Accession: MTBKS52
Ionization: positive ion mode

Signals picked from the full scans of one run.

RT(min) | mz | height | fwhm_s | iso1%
17.73 | 1181.748 | 2.1e1 | 5 | -
17.73 | 227.952 | 1.9e1 | 3 | -
17.73 | 787.824 | 1.6e1 | 4 | -
17.74 | 660.644 | 5.2e1 | 4 | -
17.74 | 401.934 | 5.0e1 | 5 | -
17.74 | 652.670 | 4.4e1 | 5 | -
17.74 | 588.547 | 4.1e1 | 7 | -
17.74 | 680.674 | 3.9e1 | 5 | -
17.74 | 1221.737 | 3.6e1 | 5 | 91
17.74 | 540.545 | 3.3e1 | 9 | -
17.74 | 773.811 | 3.3e1 | 4 | -
17.74 | 1074.748 | 3.3e1 | 8 | -
17.74 | 1210.705 | 3.1e1 | 3 | -
17.74 | 639.661 | 2.8e1 | 3 | -
17.74 | 600.543 | 2.6e1 | 4 | -
17.74 | 585.513 | 2.6e1 | 5 | -
17.74 | 1181.730 | 2.5e1 | 6 | -
17.74 | 598.830 | 1.8e1 | 6 | -
17.74 | 514.533 | 1.8e1 | 4 | -
17.74 | 1422.833 | 1.8e1 | 3 | -
17.74 | 932.748 | 1.6e1 | 4 | -
17.74 | 570.490 | 1.5e1 | 4 | -
17.75 | 632.600 | 5.5e1 | 6 | -
17.75 | 563.535 | 3.9e1 | 4 | -
17.75 | 635.624 | 3.3e1 | 2 | -
17.75 | 1221.753 | 3.1e1 | 4 | -
17.75 | 530.839 | 2.3e1 | 4 | -
17.75 | 1043.788 | 2.0e1 | 3 | -
17.76 | 605.899 | 5.8e1 | 2 | -
17.76 | 537.916 | 4.2e1 | 4 | -
17.76 | 644.613 | 4.2e1 | 5 | -
17.76 | 575.523 | 3.9e1 | 14 | -
17.76 | 672.635 | 3.8e1 | 5 | -
17.76 | 547.496 | 2.9e1 | 7 | -
17.76 | 546.510 | 2.9e1 | 5 | -
17.76 | 684.633 | 2.8e1 | 3 | -
17.76 | 563.521 | 2.8e1 | 8 | -
17.76 | 691.707 | 2.7e1 | 4 | -
17.76 | 656.621 | 2.6e1 | 8 | -
17.76 | 558.495 | 2.1e1 | 6 | -
17.76 | 871.774 | 1.7e1 | 11 | -
17.76 | 923.024 | 1.2e1 | 4 | -
17.77 | 538.535 | 5.4e1 | 9 | -
17.77 | 674.652 | 4.9e1 | 4 | -
17.77 | 678.686 | 4.7e1 | 4 | -
17.77 | 658.626 | 4.6e1 | 7 | -
17.77 | 593.580 | 4.6e1 | 7 | -
17.77 | 638.649 | 4.6e1 | 6 | -
17.77 | 609.618 | 3.6e1 | 5 | -
17.77 | 1006.756 | 3.6e1 | 3 | -
17.77 | 603.567 | 3.1e1 | 12 | -
17.77 | 551.529 | 3.1e1 | 9 | -
17.77 | 645.599 | 2.9e1 | 5 | -
17.77 | 715.695 | 1.7e1 | 4 | -
17.78 | 646.620 | 5.7e1 | 6 | 53
17.78 | 604.589 | 5.6e1 | 3 | -
17.78 | 662.650 | 5.2e1 | 9 | -
17.78 | 538.525 | 5.0e1 | 6 | -
17.78 | 562.539 | 4.3e1 | 5 | -
17.78 | 588.540 | 4.2e1 | 6 | -
17.78 | 413.269 | 4.0e1 | 8 | -
17.78 | 631.589 | 3.2e1 | 5 | -
17.78 | 718.708 | 2.4e1 | 7 | -
17.78 | 623.623 | 3.6e1 | 3 | -
17.79 | 554.565 | 4.9e1 | 8 | -
17.79 | 640.604 | 4.1e1 | 3 | -
17.79 | 526.532 | 3.1e1 | 11 | -
17.79 | 619.605 | 2.8e1 | 5 | -
17.81 | 673.649 | 3.8e1 | 4 | -
17.82 | 102.507 | 4.8e1 | 2 | -
17.82 | 101.508 | 3.8e1 | 2 | -
17.82 | 463.805 | 3.5e1 | 3 | -
17.83 | 117.963 | 4.8e1 | 3 | -
17.83 | 287.896 | 3.6e1 | 4 | -
17.83 | 201.979 | 3.2e1 | 3 | -
17.83 | 112.965 | 5.0e1 | 2 | -
17.83 | 151.956 | 4.9e1 | 3 | -
17.83 | 520.727 | 4.0e1 | 3 | -
17.83 | 178.992 | 2.9e1 | 4 | -
17.83 | 359.810 | 2.3e1 | 4 | -
17.84 | 187.960 | 2.3e1 | 4 | -
17.85 | 124.957 | 2.4e1 | 7 | -
17.86 | 110.520 | 1.8e1 | 5 | -
17.87 | 493.713 | 1.6e1 | 6 | -
17.88 | 425.762 | 5.4e1 | 5 | -
17.88 | 413.742 | 4.4e1 | 5 | -
17.88 | 311.823 | 2.6e1 | 2 | -
17.89 | 131.934 | 5.3e1 | 4 | -
17.89 | 372.714 | 3.5e1 | 3 | -
17.89 | 255.916 | 2.6e1 | 3 | -
17.89 | 125.967 | 2.6e1 | 8 | -
17.89 | 544.653 | 1.3e1 | 2 | -
17.89 | 370.834 | 5.6e1 | 6 | -
17.89 | 133.930 | 2.2e1 | 3 | -
17.89 | 329.817 | 1.5e1 | 4 | -
17.90 | 520.705 | 2.2e1 | 3 | -
17.90 | 174.954 | 2.1e1 | 7 | -
17.90 | 108.963 | 1.8e1 | 3 | -
17.90 | 522.710 | 1.2e1 | 2 | -
17.91 | 145.934 | 4.3e1 | 8 | -
17.91 | 387.804 | 1.4e1 | 3 | -
17.91 | 195.989 | 1.3e1 | 4 | -
17.92 | 453.788 | 3.5e1 | 3 | -
17.92 | 140.957 | 2.6e1 | 4 | -
17.92 | 300.902 | 2.4e1 | 3 | -
17.92 | 167.986 | 1.5e1 | 5 | -
17.93 | 156.972 | 5.1e1 | 9 | -
17.93 | 408.782 | 2.7e1 | 13 | -
17.93 | 321.895 | 1.7e1 | 5 | -
17.94 | 287.889 | 3.7e1 | 3 | -
17.94 | 153.001 | 2.1e1 | 3 | -
17.94 | 180.986 | 1.6e1 | 4 | -
17.95 | 293.849 | 2.5e1 | 4 | -
17.95 | 163.993 | 2.2e1 | 11 | -
17.95 | 185.919 | 1.6e1 | 4 | -
17.95 | 576.682 | 1.3e1 | 4 | -
17.95 | 127.454 | 1.1e1 | 5 | -
17.96 | 117.937 | 2.5e1 | 20 | -
17.96 | 153.954 | 1.6e1 | 5 | -
17.97 | 236.945 | 2.9e1 | 8 | -
17.97 | 195.918 | 1.1e1 | 5 | -
17.98 | 187.963 | 1.6e1 | 4 | -
17.98 | 238.938 | 1.4e1 | 2 | -
17.99 | 386.829 | 3.2e1 | 7 | -
17.99 | 426.853 | 2.1e1 | 8 | -
17.99 | 136.461 | 1.2e1 | 7 | -
17.99 | 109.023 | 1.2e1 | 4 | -
17.99 | 235.874 | 1.1e1 | 5 | -
18.00 | 210.928 | 4.5e1 | 8 | 25
18.00 | 223.910 | 2.5e1 | 5 | -
18.00 | 109.020 | 1.4e1 | 12 | -
18.00 | 127.963 | 1.3e1 | 8 | -
18.00 | 249.393 | 2.4e1 | 5 | -
18.00 | 270.885 | 1.7e1 | 3 | -
18.00 | 127.459 | 1.5e1 | 4 | -
18.00 | 486.774 | 1.4e1 | 8 | -
18.01 | 334.874 | 5.8e1 | 15 | -
18.01 | 275.889 | 3.5e1 | 9 | -
18.01 | 131.971 | 2.7e1 | 6 | -
18.01 | 125.473 | 2.1e1 | 14 | -
18.01 | 299.911 | 1.8e1 | 3 | -
18.01 | 195.922 | 1.2e1 | 4 | -
18.02 | 350.866 | 3.2e1 | 10 | -
18.02 | 184.976 | 2.4e1 | 6 | -
18.02 | 183.989 | 1.6e1 | 7 | -
18.02 | 153.951 | 1.6e1 | 4 | -
18.02 | 152.998 | 1.4e1 | 5 | -
18.03 | 414.745 | 5.1e1 | 19 | -
18.03 | 185.962 | 4.7e1 | 9 | -
18.03 | 408.789 | 2.1e1 | 4 | -
18.03 | 173.951 | 1.3e1 | 8 | -
18.04 | 309.849 | 2.8e1 | 5 | -
18.04 | 259.883 | 2.7e1 | 5 | -
18.04 | 185.920 | 2.0e1 | 4 | -
18.04 | 206.430 | 1.4e1 | 5 | -
18.04 | 134.477 | 1.3e1 | 11 | -
18.05 | 338.845 | 4.9e1 | 7 | -
18.05 | 140.965 | 1.9e1 | 5 | -
18.05 | 340.839 | 1.1e1 | 5 | -
18.05 | 165.451 | 4.6e1 | 12 | -
18.05 | 455.770 | 1.9e1 | 5 | -
18.05 | 136.464 | 1.2e1 | 4 | -
18.06 | 115.969 | 3.2e1 | 3 | -
18.06 | 457.751 | 1.3e1 | 3 | -
18.07 | 133.972 | 2.8e1 | 10 | -
18.07 | 156.969 | 2.5e1 | 3 | -
18.07 | 223.910 | 2.2e1 | 4 | -
18.07 | 309.843 | 2.1e1 | 8 | -
18.07 | 117.961 | 1.8e1 | 17 | -
18.07 | 125.470 | 1.7e1 | 9 | -
18.07 | 203.398 | 1.1e1 | 3 | -
18.08 | 410.776 | 3.2e1 | 13 | -
18.08 | 259.893 | 2.4e1 | 5 | -
18.08 | 152.996 | 1.6e1 | 4 | -
18.09 | 427.768 | 1.4e1 | 6 | -
18.10 | 131.976 | 2.0e1 | 6 | -
18.10 | 262.862 | 1.8e1 | 9 | -
18.10 | 416.741 | 1.3e1 | 4 | -
18.10 | 404.806 | 1.2e1 | 5 | -
18.10 | 241.389 | 1.1e1 | 5 | -
18.10 | 185.964 | 3.9e1 | 6 | -
18.11 | 531.751 | 1.8e1 | 6 | -
18.12 | 338.846 | 4.9e1 | 8 | -
18.12 | 147.971 | 3.2e1 | 5 | -
18.12 | 299.855 | 1.3e1 | 6 | -
18.13 | 134.473 | 1.2e1 | 7 | -
18.14 | 318.795 | 1.6e1 | 3 | -
18.15 | 310.849 | 4.9e1 | 20 | -
18.15 | 149.954 | 1.7e1 | 7 | -
18.15 | 480.712 | 1.2e1 | 8 | -
18.16 | 143.959 | 4.2e1 | 6 | -
18.16 | 363.784 | 2.2e1 | 4 | -
18.16 | 244.871 | 2.2e1 | 6 | -
18.16 | 115.969 | 4.9e1 | 4 | -
18.16 | 140.959 | 2.3e1 | 3 | -
18.16 | 490.738 | 1.2e1 | 6 | -
18.16 | 235.878 | 1.1e1 | 4 | -
18.17 | 363.793 | 2.7e1 | 7 | -
18.17 | 156.968 | 2.3e1 | 8 | -
18.17 | 140.996 | 1.3e1 | 5 | -
18.18 | 223.911 | 1.4e1 | 3 | -
18.18 | 230.894 | 1.3e1 | 7 | -
18.20 | 287.891 | 5.8e1 | 11 | -
18.20 | 143.963 | 5.6e1 | 11 | -
18.20 | 276.900 | 2.1e1 | 8 | -
18.20 | 171.998 | 1.9e1 | 7 | -
18.20 | 412.759 | 1.4e1 | 7 | -
18.20 | 509.713 | 1.3e1 | 3 | -
18.20 | 185.924 | 1.2e1 | 4 | -
18.21 | 115.968 | 4.8e1 | 10 | -
18.21 | 112.961 | 3.1e1 | 10 | -
18.21 | 293.846 | 5.5e1 | 5 | -
18.21 | 408.788 | 3.3e1 | 10 | -
18.21 | 131.971 | 2.1e1 | 8 | -
18.21 | 385.827 | 1.7e1 | 5 | -
18.21 | 144.934 | 1.4e1 | 9 | -
18.24 | 140.959 | 2.6e1 | 5 | -
18.25 | 293.852 | 3.7e1 | 5 | -
18.25 | 303.888 | 2.4e1 | 5 | -
18.26 | 363.792 | 3.1e1 | 10 | -
18.27 | 241.889 | 2.5e1 | 6 | -
18.28 | 263.869 | 2.9e1 | 3 | -
18.29 | 275.893 | 2.1e1 | 4 | -
18.30 | 195.921 | 1.6e1 | 5 | -
18.31 | 100.935 | 1.2e1 | 10 | -
18.32 | 248.870 | 1.3e1 | 4 | -
18.33 | 145.930 | 3.4e1 | 6 | -
18.34 | 135.944 | 1.6e1 | 4 | -
18.37 | 414.744 | 2.7e1 | 11 | -
18.37 | 293.851 | 2.5e1 | 3 | -
18.37 | 126.971 | 1.4e1 | 4 | -
18.37 | 163.938 | 1.3e1 | 3 | -
18.38 | 276.895 | 1.4e1 | 3 | -
18.39 | 182.982 | 4.8e1 | 5 | -
18.40 | 263.869 | 3.0e1 | 8 | -
18.40 | 260.877 | 1.4e1 | 3 | -
18.40 | 129.964 | 1.2e1 | 3 | -
18.40 | 153.944 | 1.2e1 | 8 | -
18.40 | 195.914 | 1.2e1 | 4 | -
18.40 | 415.749 | 1.2e1 | 5 | -
18.42 | 262.862 | 1.6e1 | 5 | -
18.42 | 107.954 | 1.3e1 | 5 | -
18.42 | 210.928 | 1.2e1 | 4 | -
18.42 | 453.785 | 1.1e1 | 3 | -
18.43 | 408.786 | 2.1e1 | 9 | -
18.43 | 338.843 | 3.6e1 | 12 | -
18.43 | 235.877 | 1.6e1 | 10 | -
18.45 | 143.960 | 4.3e1 | 19 | -
18.45 | 154.995 | 2.5e1 | 5 | -
18.46 | 143.963 | 4.6e1 | 11 | -
18.46 | 303.885 | 1.7e1 | 5 | -
18.47 | 111.970 | 2.4e1 | 13 | -
18.47 | 236.945 | 1.4e1 | 4 | -
18.47 | 107.953 | 1.2e1 | 2 | -
18.47 | 140.997 | 1.1e1 | 7 | -
18.48 | 154.969 | 1.9e1 | 7 | -
18.49 | 145.930 | 3.0e1 | 2 | -
18.49 | 338.846 | 2.7e1 | 10 | -
18.50 | 126.968 | 1.3e1 | 5 | -
18.52 | 293.846 | 1.9e1 | 2 | -
18.53 | 139.963 | 4.1e1 | 12 | -
18.54 | 112.958 | 1.9e1 | 11 | -
18.54 | 107.951 | 1.6e1 | 4 | -
18.54 | 258.886 | 5.3e1 | 4 | -
18.54 | 414.750 | 2.2e1 | 5 | -
18.55 | 234.953 | 1.2e1 | 6 | -
18.56 | 241.887 | 2.3e1 | 18 | -
18.60 | 100.933 | 2.7e1 | 13 | -
18.60 | 186.958 | 4.3e1 | 15 | -
18.61 | 146.941 | 2.3e1 | 11 | -
18.64 | 145.937 | 4.6e1 | 9 | -
18.64 | 414.745 | 2.1e1 | 3 | -
18.64 | 235.870 | 1.2e1 | 6 | -
18.66 | 146.938 | 2.2e1 | 3 | -
18.70 | 163.942 | 1.5e1 | 7 | -
18.71 | 143.962 | 4.1e1 | 7 | -
18.72 | 182.981 | 1.9e1 | 3 | -
18.73 | 146.942 | 2.5e1 | 9 | -
18.73 | 310.852 | 1.2e1 | 8 | -
18.76 | 112.957 | 1.2e1 | 3 | -
18.80 | 145.933 | 4.3e1 | 21 | -
18.81 | 193.921 | 2.5e1 | 7 | -
18.82 | 114.971 | 1.8e1 | 9 | -
18.82 | 258.891 | 3.8e1 | 9 | -
18.83 | 107.953 | 2.6e1 | 20 | -
18.84 | 186.963 | 3.1e1 | 4 | -
18.85 | 146.940 | 2.5e1 | 35 | -
18.89 | 163.941 | 1.7e1 | 4 | -
18.90 | 159.973 | 1.1e1 | 6 | -
18.96 | 100.935 | 2.1e1 | 7 | -
18.97 | 135.946 | 3.7e1 | 27 | -
18.97 | 186.957 | 3.0e1 | 6 | -
18.98 | 163.940 | 2.3e1 | 4 | -
18.99 | 139.965 | 1.9e1 | 9 | -
19.01 | 143.961 | 4.1e1 | 28 | -
19.03 | 246.865 | 1.3e1 | 4 | -
19.07 | 114.968 | 1.9e1 | 7 | -
19.07 | 182.973 | 1.5e1 | 6 | -
19.08 | 100.931 | 1.8e1 | 4 | -
19.09 | 145.930 | 5.2e1 | 5 | -
19.09 | 262.856 | 1.4e1 | 4 | -
19.15 | 100.935 | 2.2e1 | 5 | -
19.16 | 414.748 | 1.2e1 | 6 | -
19.19 | 139.966 | 1.9e1 | 12 | -
19.20 | 135.947 | 4.6e1 | 22 | -
19.20 | 246.867 | 1.6e1 | 8 | -
19.22 | 193.920 | 1.3e1 | 5 | -
19.25 | 128.954 | 4.4e1 | 15 | -
19.25 | 258.889 | 1.7e1 | 6 | -
19.29 | 241.885 | 1.8e1 | 3 | -
19.30 | 186.962 | 2.2e1 | 4 | -
19.30 | 195.917 | 1.4e1 | 3 | -
19.31 | 100.933 | 1.7e1 | 14 | -
19.35 | 258.884 | 1.6e1 | 5 | -
19.36 | 130.969 | 4.3e1 | 21 | -
19.41 | 186.960 | 2.7e1 | 5 | -
19.42 | 241.883 | 1.2e1 | 4 | -
19.42 | 262.865 | 1.3e1 | 6 | -
19.46 | 258.886 | 1.7e1 | 4 | -
